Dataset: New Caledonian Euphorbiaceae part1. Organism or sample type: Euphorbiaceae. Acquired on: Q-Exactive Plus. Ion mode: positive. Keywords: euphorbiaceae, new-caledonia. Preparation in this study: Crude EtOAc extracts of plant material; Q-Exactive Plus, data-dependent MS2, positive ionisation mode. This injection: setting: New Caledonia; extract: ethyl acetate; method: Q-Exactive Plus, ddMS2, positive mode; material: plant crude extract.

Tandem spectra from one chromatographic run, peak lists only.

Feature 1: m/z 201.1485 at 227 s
```text
57.0705 → 10000
57.0342 → 2656
127.1117 → 1967
201.1481 → 1516
89.0601 → 1350
109.1014 → 1218
145.1221 → 1058
67.0548 → 721
103.0756 → 463
```

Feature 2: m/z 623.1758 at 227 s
```text
161.0595 → 10000
192.0778 → 4907
193.0857 → 3279
209.0805 → 3083
177.0547 → 2383
252.0984 → 1819
191.0700 → 1803
167.0704 → 1729
177.0181 → 1663
181.0861 → 1652
133.0649 → 1555
219.0286 → 1533
149.0596 → 1445
409.0901 → 1348
```

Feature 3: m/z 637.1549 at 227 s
```text
209.0442 → 10000
207.0285 → 2356
177.0907 → 1733
176.0829 → 1439
401.1229 → 786
165.0906 → 734
164.0830 → 719
195.1014 → 664
175.0753 → 614
210.0477 → 490
179.0336 → 479
153.0545 → 473
```

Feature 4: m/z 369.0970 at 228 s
```text
165.0544 → 10000
133.0281 → 8384
263.0697 → 6548
139.0387 → 6455
175.0391 → 5347
291.0648 → 4648
173.0596 → 3962
177.0544 → 3894
235.0750 → 3662
131.0491 → 3069
133.0644 → 2854
121.0282 → 2720
149.0594 → 2695
351.0857 → 2355
```

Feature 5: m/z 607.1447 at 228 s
```text
209.0441 → 10000
371.1121 → 2443
175.0752 → 2004
237.0394 → 1770
207.0284 → 1600
176.0831 → 1521
179.0337 → 1409
146.0724 → 1356
164.0835 → 905
153.0543 → 793
177.0902 → 668
165.0904 → 662
341.1010 → 606
355.0802 → 535
```

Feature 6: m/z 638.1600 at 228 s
```text
209.0442 → 10000
207.0285 → 2091
177.0907 → 1835
176.0830 → 1475
210.0475 → 1432
165.0907 → 701
401.1223 → 663
164.0830 → 639
179.0337 → 637
195.1013 → 552
175.0752 → 528
153.0543 → 472
```

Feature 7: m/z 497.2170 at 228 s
```text
447.1797 → 10000
161.0595 → 9883
192.0778 → 6113
191.0699 → 4321
132.0569 → 2844
160.0516 → 2512
448.1834 → 2094
131.0490 → 1376
180.0780 → 1008
432.1558 → 988
313.1427 → 947
429.1675 → 750
133.0645 → 690
325.1428 → 629
```

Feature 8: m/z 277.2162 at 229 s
```text
93.0701 → 10000
111.0805 → 8242
107.0855 → 7266
81.0702 → 7095
95.0858 → 6089
121.1012 → 6040
67.0548 → 5723
135.1167 → 5078
79.0546 → 4910
133.1009 → 4746
277.2155 → 4302
147.1166 → 3984
55.0185 → 3679
109.1012 → 3442
```

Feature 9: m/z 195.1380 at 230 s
```text
81.0703 → 10000
93.0702 → 6719
81.0339 → 6040
135.1166 → 5508
95.0858 → 5396
67.0548 → 4949
135.0803 → 4492
107.0856 → 3992
133.1012 → 3730
79.0547 → 3052
121.1011 → 3020
91.0546 → 2808
159.1167 → 2773
195.1374 → 2646
```

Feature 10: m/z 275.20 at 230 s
```text
133.1011 → 10000
275.2000 → 9102
105.0701 → 7280
119.0855 → 7007
147.1168 → 5874
91.0546 → 4358
145.1011 → 4053
81.0703 → 3472
93.0701 → 2893
67.0548 → 2852
159.1161 → 2744
107.0857 → 2485
95.0857 → 2377
69.0704 → 2355
```

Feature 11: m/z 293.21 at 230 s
```text
95.0494 → 10000
293.2100 → 6411
81.0702 → 4268
163.1113 → 3840
95.0858 → 3208
67.0548 → 3052
55.0550 → 2573
107.0858 → 2544
83.0859 → 2510
149.0959 → 2456
121.1014 → 2292
145.1012 → 2085
133.1012 → 1997
79.0547 → 1964
```

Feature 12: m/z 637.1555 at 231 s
```text
209.0442 → 10000
237.0391 → 8149
177.0908 → 6123
191.0700 → 4946
207.0284 → 3918
181.0491 → 1454
191.0337 → 1388
175.0746 → 1351
153.0542 → 1304
163.0753 → 1300
179.0699 → 1176
219.0285 → 1170
131.0490 → 1134
176.0828 → 973
```

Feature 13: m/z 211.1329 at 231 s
```text
81.0339 → 10000
83.0495 → 4126
83.0859 → 3970
81.0703 → 3586
95.0494 → 3240
91.0545 → 2622
119.0856 → 2476
67.0548 → 2402
55.0549 → 2385
79.0546 → 2308
95.0857 → 2181
193.1221 → 2146
157.1008 → 2009
105.0700 → 1997
```

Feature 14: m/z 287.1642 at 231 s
```text
135.0440 → 10000
287.1638 → 9087
97.0650 → 6343
161.0958 → 5366
185.0956 → 5361
175.0753 → 5000
109.1013 → 3708
151.1113 → 2832
159.0800 → 1925
95.0855 → 1680
135.0802 → 1660
69.0703 → 1492
179.1067 → 1488
227.1429 → 1415
```

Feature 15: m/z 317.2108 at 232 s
```text
163.0752 → 10000
135.0803 → 1746
317.2074 → 1188
123.1171 → 797
107.0858 → 713
121.1013 → 661
109.1013 → 638
95.0858 → 587
164.0787 → 536
81.0703 → 527
177.0909 → 515
149.1326 → 424
```

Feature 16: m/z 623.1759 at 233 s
```text
161.0596 → 10000
261.0393 → 7100
215.0333 → 6831
192.0780 → 6665
167.0703 → 5376
182.0936 → 5322
177.0543 → 4932
210.0884 → 3579
353.0650 → 2712
147.0436 → 2681
149.0593 → 2617
133.0645 → 2314
177.0180 → 2189
262.0840 → 2045
```

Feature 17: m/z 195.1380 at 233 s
```text
81.0703 → 10000
93.0702 → 6631
81.0339 → 5645
135.1168 → 5312
67.0548 → 5254
95.0858 → 4771
79.0547 → 3669
133.1011 → 3052
91.0546 → 2874
107.0857 → 2646
195.1377 → 2568
159.1167 → 2563
83.0496 → 2471
149.1322 → 2437
```

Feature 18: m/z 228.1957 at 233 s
```text
95.0858 → 10000
109.1013 → 7300
83.0859 → 4504
67.0548 → 4453
81.0703 → 4221
212.0652 → 4053
55.0549 → 2356
97.1015 → 2185
69.0704 → 1934
175.1479 → 1901
133.1012 → 1447
93.0701 → 1362
119.0856 → 1127
85.0652 → 771
```

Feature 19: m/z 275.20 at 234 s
```text
275.2000 → 10000
133.1011 → 9336
105.0701 → 8047
119.0856 → 7183
147.1166 → 6748
91.0546 → 4353
145.1011 → 3867
81.0703 → 3735
131.0856 → 3259
95.0856 → 3015
159.1167 → 2974
93.0703 → 2925
107.0858 → 2876
67.0548 → 2727
```

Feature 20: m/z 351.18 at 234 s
```text
351.1769 → 10000
137.0597 → 9814
81.0703 → 4585
93.0702 → 3796
95.0859 → 3721
79.0546 → 3066
107.0858 → 2993
67.0546 → 2766
71.0860 → 2239
133.1016 → 2168
135.1167 → 2012
121.1013 → 1976
147.1169 → 1976
105.0702 → 1913
```

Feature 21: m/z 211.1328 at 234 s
```text
81.0339 → 10000
83.0495 → 4661
83.0859 → 4158
81.0703 → 3862
95.0494 → 3613
91.0546 → 2856
67.0548 → 2761
95.0859 → 2666
55.0549 → 2429
119.0856 → 2369
105.0700 → 2363
79.0547 → 2249
93.0702 → 2189
147.1165 → 1931
```

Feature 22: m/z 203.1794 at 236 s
```text
203.1794 → 10000
147.1167 → 7119
95.0858 → 6313
119.0856 → 5742
133.1011 → 4404
109.1013 → 4397
105.0701 → 3726
107.0858 → 3562
81.0703 → 2637
161.1321 → 2615
121.1013 → 2465
93.0704 → 1666
175.1477 → 1649
84.9601 → 1500
```

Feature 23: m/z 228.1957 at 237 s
```text
95.0858 → 10000
109.1013 → 8047
67.0548 → 4771
81.0703 → 4194
83.0858 → 3909
212.0652 → 3127
97.1016 → 2080
175.1480 → 2015
55.0548 → 1971
69.0703 → 1921
133.1010 → 1569
119.0854 → 1229
93.0701 → 1097
107.0856 → 1006
```

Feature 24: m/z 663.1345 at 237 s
```text
209.0443 → 10000
427.1024 → 8628
413.0869 → 7603
399.1068 → 4148
371.1106 → 2935
398.1059 → 2922
426.0964 → 2771
398.0604 → 2078
367.0809 → 1592
181.0493 → 1346
237.0393 → 1305
339.0857 → 1255
441.0801 → 1226
343.1178 → 1112
```

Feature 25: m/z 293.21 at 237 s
```text
151.1115 → 10000
293.2106 → 5859
95.0858 → 3931
95.0495 → 3435
81.0703 → 3069
93.0701 → 3000
67.0548 → 2715
71.0860 → 2471
107.0857 → 2349
119.0855 → 2324
275.2005 → 1949
109.1013 → 1930
91.0546 → 1707
105.0700 → 1559
```

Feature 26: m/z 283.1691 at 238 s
```text
283.1689 → 10000
121.0648 → 5635
149.0959 → 704
107.0857 → 539
171.0803 → 523
241.1215 → 421
199.1114 → 410
185.0959 → 406
133.1012 → 293
231.8992 → 257
122.0682 → 242
123.0805 → 241
197.0962 → 236
```

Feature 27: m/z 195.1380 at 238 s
```text
81.0703 → 10000
93.0702 → 8228
135.1166 → 6807
95.0858 → 5957
67.0548 → 5356
81.0339 → 4714
83.0495 → 4197
107.0857 → 4094
133.1011 → 3840
79.0547 → 3564
149.1319 → 3313
91.0544 → 3125
195.1370 → 3000
177.1269 → 2837
```

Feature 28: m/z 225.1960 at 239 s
```text
225.1957 → 10000
100.1123 → 9106
143.1177 → 2117
83.0858 → 1691
61.0402 → 1113
55.0547 → 376
```

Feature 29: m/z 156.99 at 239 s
```text
115.9641 → 10000
125.0025 → 5122
106.9921 → 4080
74.9380 → 3013
133.9745 → 2001
97.0078 → 1617
92.9484 → 1036
78.9974 → 748
126.9553 → 643
53.9397 → 474
72.9376 → 464
110.0714 → 439
```

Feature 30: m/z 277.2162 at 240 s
```text
93.0701 → 10000
81.0703 → 8252
107.0856 → 7046
79.0546 → 5903
67.0548 → 5820
95.0858 → 5498
121.1012 → 5327
135.1167 → 4978
277.2154 → 4753
133.1012 → 3889
119.0856 → 3730
69.0704 → 3176
55.0549 → 3135
111.0806 → 3125
```

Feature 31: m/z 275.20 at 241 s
```text
133.1012 → 10000
275.2002 → 7822
105.0702 → 7598
119.0855 → 6675
147.1165 → 5698
91.0546 → 4380
81.0703 → 4304
145.1010 → 4141
67.0549 → 2854
95.0859 → 2832
93.0704 → 2776
159.1168 → 2507
131.0855 → 2446
107.0857 → 2328
```

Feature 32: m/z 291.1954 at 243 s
```text
135.0803 → 10000
119.0855 → 8569
147.0802 → 7251
145.1009 → 6758
81.0703 → 6504
131.0854 → 5625
109.0649 → 5420
93.0701 → 5142
107.0857 → 4802
79.0547 → 4666
117.0698 → 4373
57.0342 → 4082
55.0549 → 3789
67.0548 → 3616
```

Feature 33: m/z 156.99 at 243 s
```text
115.9641 → 10000
125.0024 → 5322
106.9921 → 4182
74.9380 → 3181
133.9745 → 1998
97.0078 → 1605
92.9483 → 943
78.9974 → 682
126.9553 → 618
53.9397 → 483
72.9377 → 430
110.0713 → 410
```

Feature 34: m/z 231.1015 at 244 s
```text
171.0801 → 10000
185.0958 → 8120
189.0908 → 2451
170.0723 → 2045
231.1009 → 1498
157.1015 → 795
172.0836 → 789
186.0992 → 585
213.0907 → 552
167.0852 → 512
226.9544 → 433
```

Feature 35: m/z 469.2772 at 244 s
```text
409.2550 → 10000
309.1664 → 7686
469.2774 → 1798
410.2588 → 765
310.1701 → 737
```

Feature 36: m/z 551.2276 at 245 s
```text
199.1113 → 10000
223.0596 → 8877
185.0958 → 3594
231.1017 → 2634
171.0805 → 2400
171.1163 → 2256
241.1587 → 1252
213.0904 → 997
187.1118 → 875
183.0638 → 778
200.1178 → 590
```

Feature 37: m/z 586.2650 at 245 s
```text
231.1011 → 10000
199.1112 → 6367
211.1114 → 4067
223.0597 → 3599
185.0959 → 2883
171.0801 → 1794
241.1576 → 1644
187.1113 → 683
173.0974 → 607
269.1526 → 597
502.7164 → 585
147.0803 → 559
287.1646 → 536
379.2710 → 518
```

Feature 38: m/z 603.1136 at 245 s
```text
193.0494 → 10000
163.0388 → 6636
179.0335 → 5166
397.0914 → 5132
399.0706 → 2446
208.0364 → 1685
191.0331 → 1644
207.0286 → 1095
190.0261 → 984
219.0638 → 831
367.0443 → 820
176.0468 → 557
191.0700 → 539
206.0571 → 467
```

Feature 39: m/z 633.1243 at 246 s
```text
209.0441 → 10000
193.0493 → 7637
397.0910 → 4775
163.0389 → 1938
64.0395 → 1604
429.0798 → 986
206.0572 → 958
219.0646 → 921
221.0446 → 887
165.0543 → 826
399.0705 → 754
398.0931 → 726
64.0358 → 638
208.0364 → 620
```

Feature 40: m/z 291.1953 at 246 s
```text
119.0855 → 10000
147.0802 → 9346
57.0341 → 8521
81.0703 → 8198
145.1011 → 7124
67.0548 → 6768
131.0854 → 6323
135.0802 → 6172
91.0545 → 6123
79.0546 → 6035
107.0857 → 4885
93.0703 → 4746
95.0859 → 4727
55.0549 → 4700
```

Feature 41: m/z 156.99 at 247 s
```text
115.9641 → 10000
125.0025 → 5142
106.9921 → 3987
74.9380 → 3030
133.9745 → 2080
97.0079 → 1661
92.9483 → 1174
126.9554 → 707
78.9974 → 619
72.9376 → 450
53.9397 → 444
```

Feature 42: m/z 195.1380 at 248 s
```text
81.0703 → 10000
93.0702 → 6787
135.1168 → 4846
67.0548 → 4836
95.0858 → 4668
81.0340 → 4487
133.1012 → 3823
79.0545 → 3296
107.0858 → 2905
118.9249 → 2512
195.1376 → 2428
91.0546 → 2416
121.0649 → 2338
159.1161 → 2191
```

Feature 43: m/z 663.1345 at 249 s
```text
193.0494 → 10000
209.0442 → 7397
206.0572 → 4424
429.0811 → 2830
427.1020 → 1975
221.0440 → 1973
165.0544 → 1292
191.0701 → 815
219.0652 → 717
235.0601 → 607
153.0544 → 504
194.0524 → 410
342.0736 → 406
```

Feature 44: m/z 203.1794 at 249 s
```text
203.1792 → 10000
95.0858 → 5508
147.1166 → 4412
109.1013 → 3677
107.0857 → 3020
133.1011 → 2355
105.0700 → 2084
81.0703 → 2014
121.1014 → 1947
161.1324 → 1719
119.0856 → 1688
93.0703 → 1328
175.1479 → 994
84.9600 → 704
```

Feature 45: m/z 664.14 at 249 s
```text
193.0494 → 10000
209.0442 → 6758
206.0572 → 4370
429.0810 → 2407
221.0441 → 1945
165.0545 → 1527
194.0527 → 1509
427.1022 → 1432
210.0480 → 911
430.0864 → 838
191.0704 → 759
207.0610 → 739
428.1058 → 701
219.0647 → 549
```

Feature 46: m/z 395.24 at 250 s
```text
98.0967 → 10000
311.1169 → 5073
182.1539 → 1656
64.0157 → 1396
395.2395 → 1186
335.2187 → 948
312.1192 → 424
```

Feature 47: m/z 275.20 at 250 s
```text
275.2001 → 10000
133.1010 → 9575
105.0700 → 8276
119.0856 → 7544
147.1166 → 7329
91.0545 → 4497
81.0703 → 4309
107.0858 → 3628
95.0859 → 3411
159.1164 → 3040
145.1012 → 3005
67.0548 → 2917
93.0703 → 2729
79.0546 → 2502
```

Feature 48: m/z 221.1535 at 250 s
```text
93.0702 → 10000
107.0857 → 9541
81.0703 → 4463
161.1322 → 4429
105.0700 → 3223
79.0546 → 3132
119.0854 → 2957
221.1532 → 2915
95.0858 → 2727
185.1322 → 1937
121.1013 → 1809
91.0546 → 1689
203.1791 → 1472
95.0494 → 1422
```

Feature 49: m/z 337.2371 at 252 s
```text
277.2159 → 10000
111.0807 → 7397
165.1271 → 7310
81.0704 → 6641
95.0857 → 6426
147.1166 → 6313
93.0703 → 5684
121.1013 → 5479
83.0859 → 4927
67.0547 → 4683
133.1011 → 4514
109.1014 → 4451
149.1326 → 4299
119.0856 → 4094
```

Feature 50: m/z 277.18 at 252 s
```text
137.0596 → 10000
93.0702 → 4058
81.0703 → 3650
107.0857 → 2871
95.0858 → 2559
67.0548 → 2354
79.0546 → 2261
121.1012 → 2231
135.1167 → 2170
69.0704 → 1511
133.1011 → 1420
119.0856 → 1398
109.1013 → 1385
147.1166 → 1350
```

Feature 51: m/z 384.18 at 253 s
```text
55.9351 → 10000
72.9376 → 9448
90.9481 → 8213
129.9713 → 6060
235.0626 → 5908
131.9868 → 5342
113.9764 → 4922
71.9298 → 4263
188.0129 → 3923
151.9766 → 3545
142.0075 → 3345
133.9660 → 3098
73.9454 → 2957
198.0336 → 2861
```

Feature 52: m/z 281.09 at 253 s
```text
258.0785 → 10000
235.0625 → 7075
113.9638 → 6919
240.0679 → 5542
72.9377 → 2002
151.0204 → 1602
153.0359 → 1425
217.0521 → 1282
111.9846 → 1212
70.9584 → 1188
130.9789 → 1052
131.9742 → 1005
88.9688 → 921
116.9634 → 885
```

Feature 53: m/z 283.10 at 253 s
```text
116.9721 → 10000
174.9899 → 5552
173.0105 → 3337
158.9949 → 3271
177.0056 → 2805
189.0055 → 2429
140.0004 → 2297
131.0001 → 1327
115.9643 → 1219
128.0005 → 1066
260.0792 → 837
259.0819 → 768
170.9950 → 759
157.9744 → 754
```

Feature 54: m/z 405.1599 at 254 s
```text
165.9710 → 10000
179.9866 → 4668
212.1180 → 4534
183.9816 → 3818
55.9350 → 3694
206.0023 → 3506
90.9770 → 3113
235.0625 → 2384
174.0123 → 1659
91.0546 → 1628
119.0493 → 1606
163.9918 → 1231
72.9375 → 1031
155.9868 → 973
```

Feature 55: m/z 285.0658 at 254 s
```text
113.9639 → 10000
118.9674 → 9932
141.9585 → 7437
159.9692 → 5615
176.9852 → 5239
90.9481 → 4436
72.9376 → 3853
55.9351 → 3391
179.0008 → 3140
175.0057 → 2932
160.9904 → 2847
191.0009 → 2198
131.9742 → 2189
113.9759 → 1936
```

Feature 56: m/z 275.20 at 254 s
```text
275.2003 → 10000
133.1012 → 9453
119.0856 → 8398
105.0701 → 7354
147.1167 → 7158
91.0546 → 4561
81.0704 → 4348
145.1011 → 3167
93.0702 → 3037
95.0859 → 2998
107.0857 → 2844
131.0856 → 2532
67.0548 → 2395
69.0704 → 2197
```

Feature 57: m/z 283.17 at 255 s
```text
283.1689 → 10000
116.9720 → 4087
169.1010 → 3564
174.9898 → 2571
177.0054 → 1525
173.0105 → 1470
158.9949 → 1252
189.0053 → 1127
171.0801 → 827
140.0002 → 774
185.0960 → 698
115.9642 → 516
131.0001 → 502
199.1116 → 474
```

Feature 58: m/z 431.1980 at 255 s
```text
220.0868 → 10000
431.1976 → 8672
313.1444 → 5229
237.1134 → 2311
195.0916 → 1002
221.0902 → 895
314.1473 → 601
```

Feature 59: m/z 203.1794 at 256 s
```text
203.1794 → 10000
147.1167 → 8638
105.0701 → 8037
133.1012 → 6816
95.0858 → 5278
119.0856 → 4810
109.1014 → 4785
161.1324 → 3413
81.0704 → 2952
84.9602 → 2622
107.0857 → 1985
175.1481 → 1965
121.1011 → 1886
69.0705 → 1581
```

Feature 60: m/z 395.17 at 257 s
```text
98.0967 → 10000
311.1168 → 5039
182.1537 → 1760
312.1197 → 534
```

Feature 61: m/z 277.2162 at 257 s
```text
93.0703 → 10000
121.1013 → 7368
107.0858 → 6567
81.0703 → 5854
135.1168 → 5815
79.0547 → 5234
95.0859 → 5029
67.0548 → 4077
277.2150 → 3135
109.1014 → 2822
69.0705 → 2646
83.0859 → 2490
149.1324 → 2421
105.0702 → 2378
```

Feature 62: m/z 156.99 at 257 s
```text
115.9642 → 10000
125.0025 → 4375
106.9922 → 3252
74.9380 → 2908
133.9745 → 2054
97.0079 → 1281
92.9484 → 979
126.9553 → 455
78.9975 → 445
```

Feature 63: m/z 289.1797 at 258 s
```text
289.1794 → 10000
159.0803 → 2659
57.0341 → 1919
271.1694 → 1558
119.0858 → 1299
135.0806 → 958
147.0804 → 863
57.0706 → 832
233.1535 → 797
79.0546 → 778
67.0548 → 732
107.0855 → 654
105.0702 → 649
91.0545 → 627
```

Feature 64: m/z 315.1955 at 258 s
```text
165.1272 → 10000
163.0752 → 8413
189.0908 → 3459
229.1222 → 1687
123.1169 → 1411
121.1013 → 1263
135.0803 → 1069
297.1844 → 826
147.0802 → 778
63.9212 → 742
166.1306 → 654
175.0753 → 621
177.0909 → 592
107.0859 → 571
```

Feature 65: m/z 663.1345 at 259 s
```text
209.0442 → 10000
193.0494 → 9463
427.1021 → 4670
221.0443 → 2229
429.0818 → 2062
206.0571 → 1153
165.0546 → 1140
219.0647 → 786
191.0702 → 668
153.0545 → 642
181.0493 → 558
194.0525 → 550
235.0590 → 542
220.0727 → 490
```

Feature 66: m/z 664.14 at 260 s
```text
193.0495 → 10000
209.0443 → 8838
427.1022 → 2734
429.0811 → 2181
221.0445 → 1987
165.0545 → 1429
194.0529 → 1417
210.0479 → 1395
428.1056 → 1111
206.0567 → 896
430.0861 → 696
191.0699 → 616
153.0546 → 612
205.0492 → 498
```

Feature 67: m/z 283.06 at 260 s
```text
265.0493 → 10000
237.0545 → 5161
209.0596 → 4136
181.0647 → 3789
255.0651 → 1674
266.0535 → 1409
283.0604 → 758
227.0701 → 688
238.0584 → 578
116.9721 → 474
121.0286 → 462
193.0650 → 425
```

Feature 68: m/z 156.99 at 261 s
```text
115.9642 → 10000
125.0025 → 4678
106.9921 → 3262
74.9380 → 2915
133.9745 → 1903
97.0079 → 1399
92.9485 → 1025
78.9974 → 602
126.9554 → 497
72.9377 → 475
```

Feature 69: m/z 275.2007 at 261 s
```text
275.2003 → 10000
133.1010 → 9429
119.0856 → 8057
105.0700 → 7627
147.1165 → 7583
91.0546 → 4570
107.0854 → 4214
81.0702 → 3718
93.0701 → 3364
95.0857 → 2996
145.1013 → 2896
67.0548 → 2861
79.0548 → 2705
131.0858 → 2705
```

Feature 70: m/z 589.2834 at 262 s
```text
445.1676 → 10000
473.1988 → 4177
301.1256 → 1250
446.1716 → 1020
357.1517 → 997
```

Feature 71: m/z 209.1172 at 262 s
```text
168.0777 → 10000
194.0932 → 3667
153.0542 → 2507
117.9595 → 2004
203.9379 → 1818
193.0856 → 1676
185.9268 → 840
179.0697 → 745
133.0645 → 651
177.0905 → 617
149.0596 → 615
163.0747 → 569
121.0645 → 532
181.0854 → 470
```

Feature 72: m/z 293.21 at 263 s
```text
81.0702 → 10000
95.0858 → 9355
93.0702 → 7129
119.0854 → 6387
95.0493 → 6294
67.0549 → 6230
275.1996 → 6167
293.2105 → 6113
107.0856 → 5986
133.1012 → 5732
105.0701 → 5234
149.0960 → 5034
131.0855 → 4851
121.1010 → 4707
```

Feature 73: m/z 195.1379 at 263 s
```text
81.0703 → 10000
93.0701 → 6685
67.0547 → 5811
135.1167 → 5552
95.0857 → 4849
107.0856 → 3870
133.1010 → 3257
81.0338 → 3147
79.0546 → 3030
91.0545 → 2964
149.1321 → 2617
159.1168 → 2422
179.0698 → 2227
83.0495 → 2053
```

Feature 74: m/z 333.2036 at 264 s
```text
333.2037 → 10000
93.0696 → 606
107.0860 → 576
110.1462 → 559
286.8527 → 549
257.2901 → 538
113.9649 → 520
```

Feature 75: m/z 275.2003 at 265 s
```text
275.2001 → 10000
105.0700 → 6904
133.1011 → 6514
119.0855 → 6484
147.1166 → 6313
149.0958 → 4482
55.0549 → 3987
91.0545 → 3967
107.0493 → 3750
67.0548 → 3569
107.0857 → 3545
93.0701 → 3403
81.0703 → 3362
79.0546 → 3279
```

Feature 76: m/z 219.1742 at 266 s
```text
219.1740 → 10000
203.1428 → 2264
119.0854 → 418
189.0903 → 346
201.1639 → 338
145.1010 → 335
159.1161 → 316
121.1010 → 273
204.1461 → 271
107.0856 → 268
95.0856 → 240
93.0702 → 233
161.1325 → 229
105.0698 → 228
```

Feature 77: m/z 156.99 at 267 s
```text
115.9641 → 10000
125.0024 → 4387
106.9921 → 3264
74.9380 → 3140
133.9744 → 1879
97.0079 → 1186
92.9483 → 1047
78.9974 → 545
126.9553 → 424
```

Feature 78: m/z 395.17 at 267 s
```text
98.0966 → 10000
311.1165 → 5625
195.0988 → 4666
335.2191 → 1837
182.1536 → 1727
312.1187 → 523
235.1300 → 419
```

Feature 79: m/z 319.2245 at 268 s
```text
300.2679 → 10000
319.2233 → 8413
301.2716 → 3545
226.2159 → 587
170.1886 → 417
91.0545 → 405
```

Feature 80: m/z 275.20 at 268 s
```text
275.2001 → 10000
147.1165 → 9033
133.1010 → 8574
119.0854 → 7427
105.0700 → 7134
91.0546 → 4387
81.0703 → 4021
159.1164 → 3628
145.1009 → 3215
107.0857 → 3079
161.1319 → 3052
93.0701 → 2952
67.0547 → 2493
95.0857 → 2285
```

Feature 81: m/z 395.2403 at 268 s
```text
98.0966 → 10000
195.0986 → 4717
311.1166 → 3301
64.0397 → 2454
99.0999 → 1838
312.1198 → 1837
335.2181 → 1737
182.1546 → 1283
395.2401 → 1194
196.1021 → 840
336.2202 → 787
83.0107 → 681
```

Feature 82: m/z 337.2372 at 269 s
```text
111.0805 → 10000
81.0702 → 6660
277.2157 → 6177
93.0703 → 4761
165.1263 → 4172
67.0548 → 3491
95.0858 → 3291
147.1167 → 3044
133.1015 → 2957
109.1012 → 2817
83.0860 → 2627
107.0858 → 2473
69.0703 → 2397
121.1015 → 2295
```

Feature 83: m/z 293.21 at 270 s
```text
151.1114 → 10000
93.0702 → 6587
95.0494 → 6079
71.0860 → 6055
95.0859 → 5884
107.0495 → 5806
163.1114 → 5742
81.0703 → 5557
67.0548 → 5278
133.1011 → 4893
107.0858 → 4541
79.0547 → 4509
83.0859 → 4160
55.0549 → 3923
```

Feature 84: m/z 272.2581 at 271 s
```text
272.2580 → 10000
104.0708 → 5752
58.0658 → 3469
57.0705 → 1536
71.0860 → 1027
85.1016 → 508
```

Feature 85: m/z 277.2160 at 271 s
```text
93.0702 → 10000
107.0858 → 7974
121.1013 → 7866
135.1168 → 6929
81.0703 → 5996
95.0858 → 5874
79.0547 → 4617
149.1324 → 4565
67.0548 → 3796
277.2162 → 3103
109.1014 → 2654
133.1012 → 2524
119.0857 → 2517
71.0497 → 2515
```

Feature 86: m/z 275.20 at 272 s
```text
275.2003 → 10000
133.1012 → 7715
159.1166 → 6812
105.0701 → 6367
119.0856 → 6099
147.1167 → 5747
71.0861 → 4592
91.0546 → 4458
161.0957 → 4275
95.0858 → 3994
257.1895 → 3528
81.0703 → 3503
145.1011 → 3149
93.0703 → 3145
```

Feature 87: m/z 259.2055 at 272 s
```text
159.1167 → 10000
173.1323 → 9556
145.1010 → 6499
259.2053 → 6338
147.1167 → 5957
133.1011 → 5923
119.0856 → 5503
187.1478 → 5376
131.0854 → 5073
171.1167 → 4697
241.1951 → 4424
185.1323 → 4255
105.0701 → 4182
117.0699 → 4016
```

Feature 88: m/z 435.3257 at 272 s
```text
119.0856 → 10000
109.1013 → 9585
95.0858 → 8813
435.3251 → 8472
389.3199 → 7988
107.0858 → 7563
121.1012 → 7402
201.1635 → 6235
173.1322 → 6216
147.1168 → 5991
81.0703 → 5967
187.1480 → 5649
145.1010 → 5576
135.1168 → 5479
```

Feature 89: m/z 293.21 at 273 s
```text
151.1116 → 10000
95.0495 → 3621
71.0860 → 1630
95.0858 → 1429
177.1272 → 1208
163.1114 → 1168
93.0701 → 1078
81.0703 → 1062
67.0548 → 953
293.2104 → 872
149.0959 → 850
99.0806 → 827
55.0549 → 812
79.0545 → 735
```

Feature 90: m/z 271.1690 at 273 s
```text
271.1689 → 10000
169.1009 → 2981
97.0650 → 1353
159.0802 → 1171
145.1010 → 1043
213.1271 → 640
211.1476 → 630
83.0495 → 571
185.0957 → 492
197.1322 → 367
211.1118 → 355
183.1168 → 353
63.9540 → 338
253.1583 → 320
```

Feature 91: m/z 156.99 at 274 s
```text
115.9642 → 10000
125.0026 → 3904
74.9381 → 3181
106.9922 → 3071
133.9746 → 1918
97.0079 → 1193
92.9484 → 972
78.9975 → 568
73.0289 → 436
126.9555 → 412
```
